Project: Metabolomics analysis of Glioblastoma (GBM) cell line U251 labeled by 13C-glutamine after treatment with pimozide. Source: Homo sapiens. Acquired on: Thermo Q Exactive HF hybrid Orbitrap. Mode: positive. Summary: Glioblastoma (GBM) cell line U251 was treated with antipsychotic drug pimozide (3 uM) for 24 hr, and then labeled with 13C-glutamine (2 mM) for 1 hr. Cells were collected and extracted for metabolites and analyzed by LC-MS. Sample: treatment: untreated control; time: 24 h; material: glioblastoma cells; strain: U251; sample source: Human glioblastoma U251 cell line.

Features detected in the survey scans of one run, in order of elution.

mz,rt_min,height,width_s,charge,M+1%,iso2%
368.028,7.14,3.6e5,3,-,-,-
659.998,7.14,1.7e5,3,-,-,-
390.010,7.15,4.2e5,3,-,-,-
529.044,7.15,2.9e5,3,-,-,-
620.042,7.15,1.7e5,2,-,-,-
134.019,7.15,1.1e6,3,-,-,-
312.104,7.15,1.5e5,1,-,-,-
216.021,7.15,1.5e5,3,-,-,-
140.068,7.18,3.4e5,25,-,-,-
255.987,7.18,5.4e5,5,-,-,-
311.145,7.18,2.6e5,41,-,-,-
369.187,7.18,1.6e5,19,-,-,-
383.115,7.19,3.6e5,2,-,-,-
198.097,7.19,2.5e5,3,-,-,-
197.079,7.19,2.1e5,9,-,-,-
240.168,7.20,1.6e5,5,-,-,-
192.987,7.21,2.7e5,6,-,-,-
173.078,7.22,3.0e5,43,-,-,-
214.969,7.22,5.3e5,5,-,-,-
236.951,7.22,2.3e5,5,-,-,-
382.006,7.23,2.7e5,3,-,-,-
449.993,7.23,1.7e5,2,-,-,-
367.990,7.23,2.9e5,2,-,-,-
300.003,7.24,9.3e5,3,1,8,-
285.988,7.24,5.7e5,3,-,-,-
232.016,7.24,7.4e5,3,-,-,-
218.001,7.24,3.7e5,3,-,-,-
165.987,7.25,4.1e5,3,-,-,-
314.019,7.25,3.7e5,3,-,-,-
107.053,7.25,2.1e5,3,-,-,-
346.046,7.25,3.7e5,2,-,-,-
513.987,7.25,2.2e5,5,-,-,-
349.980,7.25,3.8e5,4,-,-,-
176.040,7.25,3.8e5,4,-,-,-
431.983,7.25,3.5e5,4,-,-,-
357.151,7.25,2.6e5,6,-,-,-
373.124,7.25,4.9e5,7,-,-,-
324.065,7.25,4.8e5,2,-,-,-
465.031,7.25,2.2e5,4,-,-,-
451.016,7.26,4.3e5,5,-,-,-
319.048,7.26,3.5e5,2,-,-,-
341.030,7.26,3.0e5,2,-,-,-
216.012,7.26,2.0e5,3,-,-,-
419.189,7.26,1.9e5,4,-,-,-
369.012,7.26,8.4e5,4,-,-,-
405.021,7.26,3.8e5,3,-,-,-
579.071,7.26,2.3e5,2,-,-,-
207.998,7.26,8.8e5,3,-,-,-
196.037,7.26,6.9e5,3,-,-,-
234.997,7.26,6.9e5,3,-,-,-
339.076,7.26,4.2e5,2,-,-,-
157.048,7.26,2.5e5,3,-,-,-
606.072,7.26,2.2e5,2,-,-,-
359.167,7.26,2.0e5,7,-,-,-
389.060,7.26,1.7e5,2,1,35,-
282.996,7.26,1.7e5,3,-,-,-
180.014,7.26,1.6e5,2,-,-,-
362.062,7.26,1.6e5,1,-,-,-
267.120,7.26,2.6e5,37,-,-,-
386.050,7.26,2.0e5,3,1,18,-
199.045,7.26,1.9e5,3,-,-,-
133.060,7.27,1.1e6,3,-,-,-
229.980,7.27,5.0e5,3,-,-,-
285.003,7.27,2.8e5,4,1,28,-
104.061,7.27,1.9e5,3,-,-,-
460.014,7.27,1.6e5,4,-,-,-
371.091,7.27,1.1e6,2,-,-,-
344.093,7.27,1.1e6,2,1,9,-
217.016,7.27,1.0e6,3,1,26,-
393.074,7.27,9.3e5,2,-,-,-
410.039,7.27,8.3e5,3,-,-,-
361.058,7.27,8.3e5,2,-,-,-
136.048,7.27,8.0e5,4,-,-,-
349.109,7.27,6.9e5,2,-,-,-
170.032,7.27,6.3e5,3,-,-,-
383.041,7.27,6.2e5,2,-,-,-
415.056,7.27,5.1e5,3,-,-,-
354.997,7.27,4.6e5,4,-,-,-
378.011,7.27,3.7e5,4,-,-,-
562.108,7.27,3.3e5,2,-,-,-
492.043,7.27,3.2e5,3,-,-,-
369.085,7.27,3.1e5,2,-,-,-
299.019,7.27,2.9e5,4,-,-,-
134.063,7.27,2.7e5,3,-,-,-
391.067,7.27,2.6e5,2,-,-,-
557.091,7.27,2.5e5,1,-,-,-
364.068,7.27,2.5e5,2,-,-,-
584.090,7.27,2.4e5,2,-,-,-
154.074,7.27,2.2e5,3,-,-,-
297.012,7.27,2.1e5,4,-,-,-
560.028,7.27,2.0e5,3,-,-,-
316.999,7.27,1.9e5,4,-,-,-
320.255,7.27,1.8e5,6,-,-,-
601.055,7.27,1.7e5,2,-,-,-
487.025,7.27,1.7e5,2,-,-,-
567.125,7.27,1.7e5,1,-,-,-
213.015,7.27,1.0e6,3,-,-,-
363.996,7.27,7.3e5,4,1,8,-
445.999,7.27,4.1e5,5,-,-,-
173.052,7.27,3.4e5,3,-,-,-
478.027,7.27,2.9e5,3,-,-,-
415.195,7.27,2.0e5,5,-,-,-
497.059,7.27,2.0e5,3,-,-,-
483.043,7.27,1.6e5,3,-,-,-
347.103,7.27,1.6e5,2,-,-,-
149.057,7.27,1.6e5,3,-,-,-
437.000,7.27,4.1e5,4,-,-,-
152.032,7.27,2.4e5,2,-,-,-
297.967,7.27,1.7e5,3,-,-,-
341.156,7.28,2.6e5,15,-,-,-
375.141,7.28,2.4e5,13,-,-,-
302.983,7.28,1.9e5,3,-,-,-
283.114,7.28,2.6e5,10,-,-,-
403.195,7.29,3.1e5,6,-,-,-
447.161,7.29,2.6e5,4,1,17,-
519.003,7.29,2.4e5,5,-,-,-
417.151,7.29,2.1e5,9,-,-,-
431.163,7.29,2.0e5,7,-,-,-
509.198,7.29,1.7e5,4,-,-,-
475.190,7.29,1.6e5,27,-,-,-
311.982,7.29,1.6e5,4,-,-,-
459.219,7.29,1.6e5,4,-,-,-
343.171,7.29,1.6e5,14,-,-,-
477.229,7.29,1.5e5,1,-,-,-
329.156,7.29,5.3e5,41,-,-,-
345.151,7.29,4.6e5,7,-,-,-
435.161,7.29,3.9e5,6,-,-,-
357.130,7.29,3.6e5,30,-,-,-
385.183,7.29,2.6e5,12,-,-,-
327.140,7.29,2.6e5,18,-,-,-
493.202,7.29,1.8e5,4,-,-,-
533.019,7.29,1.7e5,4,-,-,-
443.224,7.29,1.7e5,5,-,-,-
361.125,7.29,7.1e5,18,1,17,-
419.163,7.29,2.7e5,13,-,-,-
500.992,7.29,1.9e5,4,-,-,-
132.102,7.29,1.5e5,56,-,-,-
336.250,7.29,1.7e5,7,1,18,-
420.946,7.29,1.5e5,6,-,-,-
324.927,7.30,1.5e5,7,-,-,-
554.962,7.31,2.3e5,5,-,-,-
540.948,7.31,2.3e5,4,-,-,-
240.168,7.31,1.7e5,12,-,-,-
406.930,7.31,1.5e5,6,-,-,-
352.959,7.31,2.1e5,6,-,-,-
444.928,7.31,1.6e5,5,-,-,-
332.561,7.34,7.3e5,3,2,29,-
686.094,7.34,5.9e5,3,1,27,7
664.114,7.34,1.2e6,3,-,-,-
708.077,7.34,3.0e5,3,1,24,-
260.026,7.35,3.9e5,3,-,-,-
238.045,7.35,7.9e5,3,1,6,-
665.117,7.35,3.1e5,3,-,-,-
216.063,7.35,1.0e6,3,1,7,-
216.984,7.35,4.2e5,3,-,-,-
173.021,7.36,7.8e5,3,-,-,-
238.966,7.36,2.3e5,2,-,-,-
195.003,7.36,7.7e5,3,1,6,-
98.984,7.36,7.3e5,3,-,-,-
388.022,7.39,5.0e5,3,1,14,-
366.039,7.39,1.1e6,3,1,15,-
410.003,7.39,2.2e5,3,-,-,-
360.032,7.39,1.5e5,3,-,-,-
431.985,7.39,1.5e5,4,-,-,-
304.065,7.40,1.6e5,3,-,-,-
296.024,7.42,5.0e5,4,-,-,-
310.039,7.42,3.8e5,4,1,8,-
288.058,7.42,3.3e5,3,-,-,-
378.027,7.42,2.0e5,3,-,-,-
168.963,7.42,1.5e5,3,-,-,-
199.990,7.42,9.7e5,3,-,-,-
244.011,7.42,3.0e5,4,-,-,-
146.981,7.42,1.8e5,5,-,-,-
125.000,7.42,1.5e5,5,-,-,-
274.042,7.43,6.7e5,4,-,-,-
267.978,7.43,2.7e5,3,-,-,-
204.004,7.43,4.4e5,3,-,-,-
193.982,7.43,3.1e5,3,-,-,-
281.993,7.43,2.6e5,4,-,-,-
197.995,7.43,1.5e5,3,-,-,-
156.026,7.43,2.7e5,3,-,-,-
181.018,7.43,2.3e5,3,-,-,-
137.055,7.44,6.3e5,3,-,-,-
88.039,7.44,5.0e5,3,1,6,7
116.034,7.44,3.9e5,3,-,-,-
91.049,7.44,2.8e5,3,-,-,-
180.015,7.44,2.8e5,3,-,-,-
74.023,7.44,2.4e5,3,-,-,-
120.047,7.44,2.1e5,3,-,-,-
160.040,7.44,1.6e5,3,-,-,-
136.051,7.44,5.7e5,2,-,-,-
133.080,7.50,2.3e5,18,1,15,-
156.042,7.50,2.1e5,6,-,-,-
170.032,7.52,5.7e5,4,-,-,-
152.022,7.53,1.5e5,6,-,-,-
136.048,7.53,1.0e6,4,-,-,-
423.078,7.53,6.6e5,2,1,10,-
249.999,7.53,6.5e5,3,-,-,-
114.066,7.53,5.6e5,16,-,-,-
445.060,7.53,5.4e5,2,1,11,-
